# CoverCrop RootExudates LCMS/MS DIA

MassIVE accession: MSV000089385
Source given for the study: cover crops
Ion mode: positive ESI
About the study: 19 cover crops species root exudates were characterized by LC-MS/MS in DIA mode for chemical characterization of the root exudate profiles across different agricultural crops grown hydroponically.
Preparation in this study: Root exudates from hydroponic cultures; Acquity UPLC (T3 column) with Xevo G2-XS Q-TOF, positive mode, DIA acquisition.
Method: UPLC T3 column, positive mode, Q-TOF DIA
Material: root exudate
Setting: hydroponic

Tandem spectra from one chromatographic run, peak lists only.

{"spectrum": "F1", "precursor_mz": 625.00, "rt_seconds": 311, "Mz": [84.960, 201.047, 226.159, 238.159, 279.093, 365.193, 405.246, 597.346, 598.349, 611.324], "abundance": [11, 9, 22, 10, 9, 17, 9, 100, 27, 22]}

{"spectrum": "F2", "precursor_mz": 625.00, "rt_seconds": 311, "Mz": [84.960, 201.047, 210.129, 226.160, 238.160, 279.094, 365.194, 597.346, 598.349, 611.325], "abundance": [15, 12, 11, 33, 16, 13, 14, 100, 29, 31]}

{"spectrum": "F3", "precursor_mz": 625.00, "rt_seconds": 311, "Mz": [84.960, 201.048, 210.128, 226.159, 238.160, 279.095, 481.277, 597.346, 598.348, 611.325], "abundance": [25, 20, 18, 64, 30, 20, 17, 100, 26, 48]}

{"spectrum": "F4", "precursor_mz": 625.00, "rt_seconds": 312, "Mz": [84.960, 201.047, 210.129, 226.160, 238.159, 279.094, 286.217, 481.277, 597.346, 611.325], "abundance": [36, 26, 25, 100, 43, 31, 19, 23, 62, 48]}

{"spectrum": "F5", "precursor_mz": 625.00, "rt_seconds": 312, "Mz": [84.960, 201.047, 210.129, 226.159, 238.159, 279.094, 331.209, 481.277, 597.345, 611.325], "abundance": [32, 25, 26, 100, 42, 26, 21, 22, 23, 26]}

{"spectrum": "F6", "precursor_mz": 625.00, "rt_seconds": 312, "Mz": [84.960, 201.047, 210.129, 226.160, 227.163, 238.159, 279.094, 331.209, 481.276, 604.403], "abundance": [32, 26, 24, 100, 18, 48, 28, 24, 20, 21]}

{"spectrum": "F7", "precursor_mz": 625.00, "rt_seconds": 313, "Mz": [84.960, 201.047, 210.127, 226.159, 238.159, 279.094, 331.210, 379.209, 481.277, 604.405], "abundance": [35, 27, 23, 100, 52, 28, 33, 21, 23, 24]}

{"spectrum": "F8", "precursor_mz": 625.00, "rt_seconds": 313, "Mz": [84.960, 201.047, 224.143, 226.159, 238.159, 279.094, 331.209, 379.209, 450.246, 604.403], "abundance": [34, 29, 22, 100, 49, 32, 43, 25, 30, 27]}

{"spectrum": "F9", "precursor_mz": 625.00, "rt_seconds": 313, "Mz": [84.960, 201.047, 224.143, 226.160, 238.159, 279.094, 331.209, 379.208, 450.244, 604.403], "abundance": [39, 33, 27, 100, 49, 37, 65, 28, 48, 33]}

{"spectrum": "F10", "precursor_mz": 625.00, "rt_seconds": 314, "Mz": [84.960, 201.047, 224.144, 226.159, 238.159, 279.094, 331.209, 379.209, 450.243, 604.402], "abundance": [47, 36, 38, 100, 50, 40, 78, 33, 74, 44]}

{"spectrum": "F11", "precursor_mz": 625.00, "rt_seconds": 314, "Mz": [84.960, 224.143, 226.159, 238.159, 279.094, 331.209, 379.208, 450.243, 450.745, 604.403], "abundance": [46, 36, 79, 37, 33, 81, 31, 100, 42, 40]}

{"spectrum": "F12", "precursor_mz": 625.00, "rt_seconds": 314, "Mz": [84.960, 201.047, 226.159, 238.159, 279.094, 307.152, 331.209, 450.243, 450.745, 604.403], "abundance": [27, 21, 44, 23, 24, 23, 52, 100, 42, 28]}

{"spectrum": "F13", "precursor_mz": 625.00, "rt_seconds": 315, "Mz": [84.960, 201.047, 226.159, 279.093, 307.152, 331.209, 394.256, 450.243, 450.745, 604.404], "abundance": [23, 20, 33, 19, 22, 45, 24, 100, 46, 21]}

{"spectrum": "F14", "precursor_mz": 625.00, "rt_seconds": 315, "Mz": [84.960, 201.047, 226.159, 279.094, 307.152, 331.209, 394.256, 450.243, 450.745, 604.404], "abundance": [23, 21, 37, 22, 22, 66, 39, 100, 42, 22]}

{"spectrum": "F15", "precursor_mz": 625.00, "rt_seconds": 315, "Mz": [84.960, 201.047, 224.145, 226.159, 279.094, 331.209, 394.257, 450.244, 450.745, 604.403], "abundance": [29, 23, 24, 41, 26, 100, 54, 66, 28, 23]}

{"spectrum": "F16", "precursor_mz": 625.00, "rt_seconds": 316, "Mz": [84.960, 201.047, 224.144, 226.159, 238.158, 279.094, 308.222, 331.209, 332.212, 394.256], "abundance": [20, 17, 22, 31, 18, 18, 19, 100, 16, 28]}

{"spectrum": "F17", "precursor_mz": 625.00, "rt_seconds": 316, "Mz": [84.960, 201.047, 224.144, 226.159, 238.159, 279.094, 308.222, 331.209, 332.213, 427.267], "abundance": [19, 15, 20, 27, 18, 18, 24, 100, 16, 15]}

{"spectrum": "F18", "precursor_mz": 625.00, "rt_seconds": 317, "Mz": [84.960, 201.047, 224.144, 226.159, 238.159, 279.094, 290.212, 308.222, 331.209, 332.212], "abundance": [18, 16, 18, 25, 19, 15, 14, 27, 100, 16]}

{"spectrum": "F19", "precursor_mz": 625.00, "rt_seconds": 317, "Mz": [84.960, 201.047, 224.144, 226.159, 238.159, 279.094, 308.222, 331.209, 332.213, 449.270], "abundance": [16, 13, 13, 21, 19, 14, 20, 100, 16, 12]}

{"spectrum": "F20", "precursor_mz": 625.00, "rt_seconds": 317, "Mz": [84.960, 201.047, 224.144, 226.159, 238.159, 279.094, 308.222, 331.209, 332.213, 449.271], "abundance": [15, 11, 11, 22, 25, 13, 12, 100, 15, 11]}

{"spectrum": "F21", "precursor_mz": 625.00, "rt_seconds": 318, "Mz": [84.960, 201.046, 210.128, 211.136, 226.159, 238.159, 279.094, 331.209, 332.212, 449.272], "abundance": [12, 11, 8, 7, 26, 25, 12, 100, 15, 9]}

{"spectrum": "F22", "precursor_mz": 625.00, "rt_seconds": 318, "Mz": [84.960, 201.047, 210.128, 211.135, 226.159, 238.159, 279.094, 331.209, 332.213, 449.270], "abundance": [12, 9, 8, 8, 29, 25, 10, 100, 16, 8]}

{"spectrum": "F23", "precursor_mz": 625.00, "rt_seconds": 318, "Mz": [84.960, 201.047, 210.128, 211.136, 226.159, 238.159, 279.094, 331.209, 332.212, 449.272], "abundance": [12, 10, 9, 8, 26, 25, 9, 100, 17, 8]}

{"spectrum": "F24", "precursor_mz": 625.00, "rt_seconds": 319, "Mz": [84.960, 201.047, 226.159, 238.159, 279.094, 331.209, 332.213, 418.303, 449.271, 621.194], "abundance": [12, 10, 26, 27, 12, 100, 16, 10, 9, 9]}

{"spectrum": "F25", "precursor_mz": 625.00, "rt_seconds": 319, "Mz": [84.960, 201.047, 226.159, 230.190, 238.160, 279.094, 331.209, 332.213, 367.209, 472.256], "abundance": [13, 9, 28, 9, 28, 11, 100, 16, 11, 13]}

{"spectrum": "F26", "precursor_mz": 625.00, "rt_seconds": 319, "Mz": [84.960, 201.046, 226.159, 230.190, 238.160, 279.093, 331.209, 332.213, 367.209, 472.256], "abundance": [13, 10, 35, 10, 26, 11, 100, 15, 11, 19]}

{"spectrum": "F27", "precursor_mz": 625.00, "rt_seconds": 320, "Mz": [84.960, 201.046, 226.160, 230.190, 238.159, 279.094, 331.209, 332.212, 472.256, 472.757], "abundance": [13, 9, 40, 10, 22, 11, 100, 15, 25, 10]}

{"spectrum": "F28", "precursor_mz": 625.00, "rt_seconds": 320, "Mz": [84.960, 201.047, 226.159, 238.160, 279.095, 331.209, 332.213, 472.257, 472.758, 481.279], "abundance": [13, 10, 41, 20, 11, 100, 15, 40, 17, 9]}

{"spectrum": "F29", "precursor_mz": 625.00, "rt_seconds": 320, "Mz": [84.960, 201.047, 226.160, 238.160, 279.094, 331.209, 332.212, 472.256, 472.758, 481.280], "abundance": [16, 13, 41, 21, 12, 100, 16, 64, 29, 11]}

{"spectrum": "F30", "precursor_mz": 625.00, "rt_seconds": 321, "Mz": [84.960, 201.046, 226.159, 238.159, 279.094, 331.209, 332.212, 472.255, 472.757, 481.279], "abundance": [21, 19, 42, 32, 19, 100, 15, 87, 38, 16]}

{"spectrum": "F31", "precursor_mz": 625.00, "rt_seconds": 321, "Mz": [84.960, 201.047, 226.159, 238.159, 279.094, 329.193, 331.209, 472.256, 472.758, 481.280], "abundance": [27, 21, 42, 45, 24, 22, 100, 81, 36, 21]}

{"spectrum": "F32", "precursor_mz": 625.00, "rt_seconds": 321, "Mz": [84.960, 201.047, 226.159, 238.160, 240.175, 279.093, 331.209, 362.269, 472.256, 472.758], "abundance": [33, 25, 45, 63, 27, 29, 100, 33, 47, 23]}

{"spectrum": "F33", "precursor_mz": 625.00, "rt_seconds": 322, "Mz": [84.960, 201.047, 226.159, 230.191, 238.159, 240.175, 279.094, 331.209, 362.269, 472.256], "abundance": [43, 35, 66, 30, 96, 42, 39, 100, 45, 28]}

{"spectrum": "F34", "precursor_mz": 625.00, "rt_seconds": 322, "Mz": [84.960, 201.047, 210.128, 226.159, 230.191, 238.159, 240.175, 279.094, 331.210, 362.269], "abundance": [36, 30, 27, 87, 28, 100, 40, 35, 68, 35]}

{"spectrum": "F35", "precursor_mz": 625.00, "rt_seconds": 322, "Mz": [84.960, 210.128, 226.159, 230.191, 238.159, 240.175, 257.166, 279.094, 321.167, 331.208], "abundance": [31, 23, 100, 26, 81, 30, 32, 25, 23, 37]}

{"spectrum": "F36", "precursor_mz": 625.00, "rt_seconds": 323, "Mz": [84.960, 160.063, 175.087, 226.159, 230.190, 238.159, 240.174, 257.165, 321.167, 331.209], "abundance": [24, 41, 37, 100, 21, 52, 21, 61, 21, 21]}

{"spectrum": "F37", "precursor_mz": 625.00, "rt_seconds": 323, "Mz": [84.960, 160.063, 175.087, 226.159, 227.164, 230.190, 238.159, 257.165, 279.094, 321.168], "abundance": [23, 72, 65, 98, 19, 22, 37, 100, 18, 21]}

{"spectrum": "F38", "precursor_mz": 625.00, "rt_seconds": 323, "Mz": [84.960, 160.063, 175.087, 226.159, 230.191, 238.159, 257.165, 258.168, 279.093, 579.184], "abundance": [16, 68, 60, 54, 13, 17, 100, 18, 14, 12]}

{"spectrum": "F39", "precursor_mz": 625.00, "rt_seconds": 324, "Mz": [84.960, 160.064, 175.087, 226.160, 230.191, 242.142, 257.165, 258.169, 279.093, 579.184], "abundance": [12, 69, 61, 29, 9, 9, 100, 19, 10, 15]}

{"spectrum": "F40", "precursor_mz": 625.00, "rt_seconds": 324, "Mz": [84.960, 160.063, 161.066, 175.087, 226.159, 230.191, 242.141, 257.165, 258.168, 579.183], "abundance": [8, 69, 7, 59, 14, 7, 9, 100, 18, 13]}

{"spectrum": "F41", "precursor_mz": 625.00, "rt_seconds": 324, "Mz": [148.076, 160.063, 161.066, 175.087, 176.090, 226.159, 242.142, 257.165, 258.169, 579.184], "abundance": [7, 69, 7, 62, 7, 7, 10, 100, 19, 10]}

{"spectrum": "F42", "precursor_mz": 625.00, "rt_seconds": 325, "Mz": [148.076, 160.063, 161.066, 175.087, 176.090, 242.141, 257.165, 258.168, 494.269, 579.183], "abundance": [7, 74, 8, 63, 7, 10, 100, 19, 7, 7]}

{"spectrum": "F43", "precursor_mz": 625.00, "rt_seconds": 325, "Mz": [160.063, 161.066, 175.087, 226.159, 230.190, 242.142, 257.165, 258.168, 262.163, 494.269], "abundance": [66, 7, 59, 8, 7, 9, 100, 18, 7, 11]}

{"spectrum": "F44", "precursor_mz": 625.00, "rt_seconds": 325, "Mz": [160.063, 175.087, 226.159, 230.190, 238.159, 257.165, 258.168, 262.163, 494.270, 494.771], "abundance": [66, 58, 14, 12, 13, 100, 18, 11, 25, 12]}

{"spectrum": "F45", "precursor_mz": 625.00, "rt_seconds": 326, "Mz": [84.960, 160.063, 175.087, 226.159, 230.191, 238.159, 257.165, 258.169, 494.270, 494.771], "abundance": [18, 64, 60, 24, 24, 29, 100, 17, 71, 33]}

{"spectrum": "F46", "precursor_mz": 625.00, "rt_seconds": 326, "Mz": [84.960, 160.064, 175.087, 226.159, 230.191, 238.160, 257.165, 362.269, 494.269, 494.771], "abundance": [23, 40, 37, 35, 37, 51, 64, 23, 100, 42]}

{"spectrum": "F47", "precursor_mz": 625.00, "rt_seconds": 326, "Mz": [84.960, 222.128, 223.135, 226.160, 230.191, 238.160, 240.175, 257.165, 494.270, 494.770], "abundance": [33, 33, 31, 43, 51, 78, 40, 39, 100, 44]}

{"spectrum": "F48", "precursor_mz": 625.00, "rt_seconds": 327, "Mz": [84.960, 201.047, 222.129, 223.135, 226.159, 230.191, 238.159, 240.175, 279.093, 494.270], "abundance": [43, 33, 53, 51, 50, 62, 100, 80, 35, 71]}

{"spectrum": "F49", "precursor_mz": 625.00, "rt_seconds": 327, "Mz": [84.960, 201.047, 222.128, 223.135, 226.159, 230.191, 238.159, 240.175, 279.094, 494.271], "abundance": [40, 35, 50, 45, 47, 51, 96, 100, 36, 35]}

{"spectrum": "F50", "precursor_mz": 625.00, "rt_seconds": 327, "Mz": [84.960, 201.047, 222.128, 223.135, 226.159, 230.191, 238.160, 240.175, 279.094, 292.228], "abundance": [41, 32, 39, 33, 46, 47, 88, 100, 35, 34]}

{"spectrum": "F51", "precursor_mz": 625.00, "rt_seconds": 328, "Mz": [84.960, 201.047, 222.128, 226.160, 228.174, 230.191, 238.160, 240.175, 279.095, 292.227], "abundance": [41, 33, 33, 49, 33, 42, 88, 100, 35, 32]}

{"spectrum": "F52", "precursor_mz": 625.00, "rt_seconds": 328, "Mz": [84.960, 201.047, 226.159, 228.174, 230.190, 238.159, 240.175, 242.190, 279.094, 375.235], "abundance": [45, 41, 59, 40, 49, 100, 96, 35, 44, 35]}

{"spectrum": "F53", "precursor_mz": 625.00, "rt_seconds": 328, "Mz": [84.960, 201.047, 226.159, 228.175, 230.191, 238.159, 240.175, 242.190, 279.094, 375.235], "abundance": [52, 43, 71, 48, 53, 100, 87, 37, 46, 39]}

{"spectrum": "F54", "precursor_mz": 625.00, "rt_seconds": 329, "Mz": [84.960, 226.159, 228.174, 230.190, 238.159, 240.175, 242.190, 279.094, 375.234, 376.207], "abundance": [59, 89, 47, 63, 100, 79, 49, 55, 50, 48]}

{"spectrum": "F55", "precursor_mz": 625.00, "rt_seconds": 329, "Mz": [84.960, 201.046, 226.159, 230.190, 238.160, 240.175, 242.190, 279.094, 376.208, 547.194], "abundance": [66, 64, 100, 81, 96, 70, 53, 64, 58, 63]}

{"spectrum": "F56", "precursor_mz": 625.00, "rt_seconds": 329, "Mz": [84.960, 201.046, 226.159, 230.190, 238.159, 242.190, 279.093, 311.179, 375.234, 547.193], "abundance": [70, 54, 100, 93, 84, 60, 63, 58, 55, 79]}

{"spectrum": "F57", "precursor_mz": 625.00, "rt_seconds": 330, "Mz": [84.960, 211.090, 226.160, 229.102, 230.190, 238.159, 242.190, 311.179, 516.281, 547.194], "abundance": [66, 83, 99, 72, 95, 73, 59, 100, 61, 77]}

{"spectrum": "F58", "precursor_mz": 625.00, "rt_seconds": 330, "Mz": [84.960, 211.090, 226.159, 229.100, 230.190, 238.159, 242.191, 279.094, 311.179, 516.281], "abundance": [51, 84, 74, 66, 64, 58, 48, 41, 100, 64]}

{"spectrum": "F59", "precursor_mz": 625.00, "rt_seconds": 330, "Mz": [84.960, 211.090, 226.160, 229.100, 230.190, 238.159, 279.094, 311.179, 516.282, 516.784], "abundance": [43, 72, 80, 61, 60, 52, 43, 84, 100, 47]}

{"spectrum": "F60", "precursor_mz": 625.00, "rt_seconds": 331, "Mz": [84.960, 211.090, 226.160, 230.191, 238.159, 242.191, 279.094, 311.179, 516.282, 516.784], "abundance": [32, 32, 51, 35, 33, 27, 26, 40, 100, 49]}
